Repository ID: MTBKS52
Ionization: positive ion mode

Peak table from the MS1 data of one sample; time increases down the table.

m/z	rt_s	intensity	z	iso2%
130.971	636	3.4e1	-	-
492.291	637	3.7e1	-	-
113.965	637	5.6e1	-	-
516.330	637	1.4e1	-	-
412.222	638	2.2e1	-	-
367.153	638	2.8e1	-	-
115.966	638	2.7e1	-	-
732.317	639	1.2e1	-	-
452.255	640	2.4e1	-	-
158.005	640	1.8e1	-	-
335.271	641	5.8e1	-	-
128.955	641	4.7e1	1	-
113.017	641	1.7e1	-	-
733.309	641	1.3e1	-	-
366.155	642	1.7e1	-	-
261.232	642	2.7e1	-	-
169.979	643	1.2e1	-	-
699.377	643	6.2e1	-	-
367.157	643	3.5e1	-	-
184.988	643	2.0e1	-	-
111.982	643	1.9e1	-	-
140.998	644	2.1e1	-	-
695.414	644	3.3e1	-	-
497.330	644	2.6e1	-	-
368.151	644	2.2e1	-	-
335.267	645	5.6e1	1	-
143.960	645	2.0e1	-	-
367.649	645	1.4e1	-	-
595.306	646	2.2e1	1	-
112.519	646	1.4e1	-	-
186.961	647	4.8e1	-	-
520.305	647	4.3e1	-	-
595.295	648	2.1e1	-	-
141.962	649	6.9e1	-	-
115.969	649	2.8e1	-	-
184.986	651	2.4e1	-	-
158.009	652	1.7e1	-	-
111.982	652	1.7e1	-	-
110.019	653	3.9e1	-	-
348.144	653	2.1e1	1	-
1016.562	653	1.2e1	-	-
113.967	653	5.9e1	-	-
182.983	653	2.1e1	-	-
241.890	654	2.4e1	-	-
140.997	654	2.3e1	-	-
139.993	655	3.5e1	-	-
141.967	655	6.6e1	-	-
159.969	656	1.2e1	-	-
139.988	657	3.7e1	-	-
142.989	658	1.4e1	-	-
141.961	658	5.5e1	-	-
115.969	658	2.2e1	-	-
520.284	659	2.7e1	-	-
142.997	660	1.2e1	-	-
561.183	661	2.4e1	-	-
182.984	661	2.1e1	-	-
112.520	661	1.7e1	-	-
558.187	661	3.8e1	1	-
467.135	662	1.2e1	-	-
487.257	663	5.8e1	-	-
115.965	664	2.8e1	-	-
184.986	664	2.5e1	-	-
335.259	664	1.8e1	-	-
494.329	665	1.8e1	-	-
259.213	665	1.7e1	-	-
115.968	666	2.4e1	-	-
278.226	667	6.7e1	-	-
100.510	667	3.6e1	-	-
143.963	667	2.4e1	-	-
412.221	669	2.0e1	-	-
288.639	669	1.6e1	-	-
469.245	670	3.5e1	-	-
580.291	670	3.4e1	-	-
140.997	670	1.8e1	-	-
494.333	670	1.5e1	-	-
130.971	671	3.0e1	-	-
488.257	671	2.2e1	-	-
632.211	671	2.4e1	-	-
288.632	671	1.4e1	-	-
128.955	672	3.0e1	-	-
241.888	672	1.9e1	-	-
635.216	672	4.4e1	-	-
596.329	672	1.6e1	-	-
112.961	672	1.3e1	-	-
186.965	673	3.4e1	-	-
337.284	673	6.3e1	-	-
141.962	673	5.9e1	-	-
497.327	673	3.9e1	1	-
561.282	673	3.1e1	-	-
184.985	674	2.7e1	-	-
561.274	674	2.9e1	-	-
117.962	676	1.4e1	-	-
532.358	676	2.1e1	-	-
596.333	676	1.8e1	-	-
139.990	677	3.8e1	-	-
156.973	677	1.3e1	-	-
184.991	677	2.8e1	-	-
155.001	677	2.1e1	-	-
258.895	677	1.3e1	-	-
542.331	677	1.2e1	-	-
558.181	678	3.3e1	-	-
110.022	678	2.9e1	-	-
537.309	679	3.4e1	-	-
559.191	679	2.7e1	-	-
130.967	679	2.4e1	-	-
482.337	679	1.7e1	-	-
488.261	679	6.3e1	-	-
527.250	679	4.8e1	-	-
1009.512	680	1.9e1	-	-
241.883	680	1.7e1	-	-
534.220	680	1.2e1	-	-
982.561	680	4.4e1	-	-
241.202	680	1.7e1	-	-
560.378	681	2.5e1	-	-
505.259	681	6.4e1	-	-
470.245	681	2.5e1	-	-
143.961	681	2.1e1	-	-
287.634	682	2.3e1	-	-
337.276	683	5.9e1	1	-
482.333	683	1.9e1	-	-
1026.591	683	1.2e1	-	-
507.283	683	5.1e1	-	-
259.204	683	2.1e1	-	-
452.248	684	5.8e1	-	-
488.257	684	5.3e1	-	-
289.142	684	1.5e1	-	-
113.017	684	1.9e1	-	-
563.190	684	1.6e1	1	-
243.891	684	1.2e1	-	-
143.964	685	2.7e1	-	-
275.206	685	2.2e1	-	-
460.296	685	2.1e1	-	-
489.268	686	3.0e1	-	-
637.217	686	2.5e1	-	-
115.967	686	3.1e1	-	-
287.127	686	1.5e1	-	-
158.964	687	5.8e1	-	-
182.976	687	2.5e1	-	-
141.960	687	5.3e1	-	-
334.251	687	2.9e1	-	-
470.250	687	2.1e1	-	-
633.211	688	4.9e1	-	-
596.325	688	2.8e1	-	-
560.385	689	4.9e1	-	-
637.208	689	2.9e1	-	-
111.986	689	1.5e1	-	-
229.144	689	1.4e1	-	-
515.337	689	1.4e1	-	-
261.229	689	5.3e1	-	-
113.967	689	5.1e1	-	-
497.319	689	4.6e1	-	-
632.209	689	3.8e1	-	-
635.216	690	5.5e1	-	-
261.224	690	5.9e1	-	-
130.969	690	2.1e1	-	-
596.310	690	1.9e1	-	-
533.364	690	1.8e1	-	-
117.963	690	1.6e1	-	-
113.015	691	1.9e1	-	-
241.890	691	1.6e1	-	-
286.125	691	1.2e1	-	-
523.303	692	5.3e1	-	-
259.214	692	2.7e1	-	-
507.284	694	4.1e1	1	-
460.285	694	1.9e1	-	-
184.987	695	2.2e1	-	-
111.980	695	1.3e1	-	-
597.314	695	5.6e1	-	-
560.190	695	2.2e1	-	-
532.361	696	3.2e1	-	-
537.314	697	5.9e1	-	-
452.251	697	3.1e1	-	-
568.242	697	1.9e1	-	-
569.254	697	1.6e1	-	-
334.251	698	2.4e1	-	-
130.973	698	2.1e1	-	-
261.227	699	3.8e1	-	-
505.274	699	3.5e1	-	-
259.214	699	3.2e1	-	-
568.235	700	1.5e1	-	-
336.275	701	4.8e1	-	-
241.883	701	1.6e1	-	-
141.965	702	6.0e1	-	-
186.966	702	3.5e1	-	-
110.018	703	2.8e1	-	-
338.294	703	1.7e1	-	-
113.017	704	1.9e1	-	-
632.212	704	1.4e1	-	-
112.962	704	1.3e1	-	-
597.306	704	3.5e1	-	-
184.991	704	3.1e1	-	-
101.072	704	1.3e1	-	-
113.967	705	5.3e1	-	-
497.344	705	2.3e1	-	-
111.523	705	4.0e1	-	-
496.348	706	5.7e1	-	-
115.967	706	3.2e1	-	-
139.990	706	4.1e1	-	-
128.952	707	2.1e1	-	-
598.332	708	1.2e1	-	-
158.964	708	5.8e1	1	-
597.318	709	4.6e1	-	-
141.002	709	2.3e1	-	-
140.996	709	2.4e1	-	-
113.020	709	2.0e1	-	-
280.246	710	2.8e1	-	-
498.417	710	2.6e1	-	-
182.979	710	2.6e1	-	-
597.309	711	4.8e1	-	-
465.259	711	1.2e1	-	-
616.481	711	2.2e1	-	-
572.445	712	4.3e1	-	-
280.241	712	2.6e1	-	-
498.402	712	3.3e1	-	-
261.229	712	2.5e1	-	-
111.982	712	1.3e1	-	-
169.980	712	1.3e1	-	-
485.408	713	2.0e1	-	-
467.373	713	2.9e1	-	-
112.520	713	2.1e1	-	-
533.380	713	2.0e1	-	-
529.430	714	2.4e1	-	-
184.988	714	3.5e1	-	-
507.278	714	2.2e1	-	-
313.246	715	5.1e1	-	-
115.968	715	3.2e1	-	-
241.891	715	2.4e1	-	-
496.351	716	5.4e1	-	-
381.345	716	2.9e1	-	-
523.301	716	2.4e1	-	-
497.366	716	1.5e1	-	-
393.324	716	2.7e1	-	-
141.000	716	2.0e1	-	-
142.995	716	1.3e1	-	-
503.363	716	1.2e1	-	-
423.340	717	6.2e1	-	-
291.256	717	5.8e1	-	-
397.347	717	2.2e1	-	-
100.011	717	1.6e1	-	-
128.956	717	2.4e1	-	-
186.971	718	3.4e1	-	-
438.382	719	1.5e1	-	-
381.340	719	3.2e1	-	-
402.296	719	3.0e1	-	-
139.990	720	4.8e1	-	-
141.995	720	1.7e1	-	-
243.891	720	1.5e1	-	-
489.267	720	3.0e1	1	-
130.964	720	1.7e1	-	-
143.965	721	4.1e1	-	-
113.017	721	2.0e1	-	-
158.965	721	5.6e1	-	-
467.370	721	2.8e1	-	-
459.343	721	2.8e1	-	-
573.457	721	1.3e1	-	-
415.316	722	6.1e1	1	-
128.957	723	2.6e1	-	-
322.296	723	2.3e1	-	-
426.365	723	1.2e1	-	-
138.976	723	1.4e1	-	-
579.306	724	5.0e1	-	-
358.280	724	2.4e1	-	-
241.888	724	2.1e1	-	-
580.295	724	1.4e1	-	-
441.376	724	3.0e1	-	-
143.960	724	2.8e1	-	-
616.472	724	2.0e1	-	-
572.451	725	3.5e1	-	-
394.354	725	3.3e1	-	-
597.314	725	2.6e1	-	-
471.258	725	2.0e1	-	-
165.990	725	1.6e1	-	-
113.968	725	4.7e1	-	-
433.244	726	4.3e1	-	-
140.995	726	2.0e1	-	-
100.014	726	1.3e1	-	-
415.312	726	5.7e1	-	-
488.360	726	1.5e1	-	-
393.338	727	2.5e1	-	-
533.371	727	2.3e1	-	-
482.404	727	1.7e1	-	-
511.384	727	1.6e1	-	-
528.423	728	6.1e1	-	-
352.314	728	2.2e1	-	-
523.360	728	5.9e1	-	-
295.239	728	1.5e1	-	-
468.397	729	6.3e1	-	-
423.346	729	5.8e1	-	-
433.249	729	3.4e1	-	-
512.427	729	3.2e1	-	-
441.366	729	3.0e1	-	-
327.251	729	2.0e1	-	-
472.366	729	1.4e1	-	-
467.363	730	3.1e1	-	-
295.242	730	2.5e1	-	-
277.207	730	6.1e1	-	-
454.388	730	4.9e1	-	-
145.961	730	1.7e1	-	-
130.968	730	1.6e1	-	-
523.371	731	5.9e1	-	-
415.312	731	5.5e1	-	-
402.297	731	4.6e1	-	-
425.374	731	2.2e1	-	-
438.389	732	2.3e1	-	-
184.991	732	3.2e1	-	-
349.302	733	4.4e1	-	-
140.999	733	3.1e1	-	-
112.521	733	2.9e1	-	-
436.302	733	1.4e1	-	-
115.968	733	2.6e1	-	-
125.970	733	1.6e1	-	-
110.020	734	4.1e1	-	-
101.072	734	1.4e1	-	-
393.329	735	2.8e1	-	-
305.270	735	2.7e1	-	-
597.322	735	1.8e1	-	-
142.993	735	1.5e1	-	-
394.361	735	5.1e1	-	-
158.967	736	5.4e1	-	-
112.518	736	2.2e1	-	-
336.316	737	1.7e1	-	-
679.423	737	1.2e1	-	-
145.957	738	1.9e1	-	-
424.374	738	1.9e1	-	-
243.893	738	1.6e1	-	-
532.396	739	1.4e1	-	-
128.956	740	2.6e1	-	-
580.308	741	1.4e1	-	-
186.971	741	4.0e1	-	-
579.302	742	5.0e1	-	-
454.383	742	1.3e1	-	-
597.315	743	2.3e1	-	-
184.988	743	4.3e1	-	-
165.989	744	1.6e1	-	-
480.318	745	3.9e1	-	-
141.967	746	5.7e1	-	-
112.519	746	3.1e1	-	-
473.356	747	1.7e1	-	-
158.967	748	5.1e1	-	-
143.962	748	3.8e1	-	-
556.454	749	2.9e1	-	-
113.017	750	2.6e1	-	-
241.894	750	2.4e1	-	-
154.971	751	1.8e1	-	-
349.301	751	1.2e1	-	-
480.320	751	3.4e1	-	-
482.401	752	1.3e1	-	-
223.992	752	1.6e1	-	-
113.967	753	4.7e1	-	-
241.889	753	2.1e1	-	-
335.265	754	3.0e1	-	-
429.323	754	2.7e1	-	-
600.485	754	1.9e1	-	-
243.890	754	1.8e1	-	-
165.993	754	1.7e1	-	-
130.971	755	1.4e1	-	-
513.433	757	1.8e1	-	-
128.954	757	1.8e1	-	-
473.356	758	4.5e1	-	-
451.377	758	2.7e1	-	-
186.970	759	3.8e1	-	-
149.027	759	2.1e1	-	-
430.321	759	1.5e1	-	-
600.497	759	1.3e1	-	-
139.992	760	5.9e1	-	-
130.974	760	1.3e1	-	-
156.988	760	1.2e1	-	-
495.402	760	1.5e1	-	-
117.965	760	1.3e1	-	-
184.989	761	5.0e1	-	-
115.970	761	3.1e1	-	-
468.401	762	5.1e1	-	-
424.375	763	2.5e1	-	-
165.991	763	1.3e1	-	-
517.377	765	1.8e1	-	-
430.328	765	1.7e1	-	-
158.964	765	3.5e1	-	-
141.985	765	2.5e1	-	-
335.274	765	1.9e1	-	-
101.073	765	1.7e1	-	-
243.891	766	2.6e1	-	-
471.275	766	1.2e1	-	-
425.387	767	1.3e1	-	-
140.998	768	3.2e1	-	-
223.987	768	1.5e1	-	-
495.404	768	1.3e1	-	-
182.966	769	2.8e1	-	-
491.288	769	2.6e1	-	-
154.992	769	1.9e1	-	-
429.329	769	6.7e1	-	-
385.302	769	5.3e1	-	-
139.994	770	5.7e1	-	-
338.287	770	3.8e1	-	-
241.893	770	2.6e1	-	-
468.399	770	3.7e1	-	-
565.223	770	1.9e1	-	-
474.348	771	1.3e1	-	-
363.317	771	3.6e1	-	-
156.987	771	1.2e1	-	-
509.292	772	4.6e1	-	-
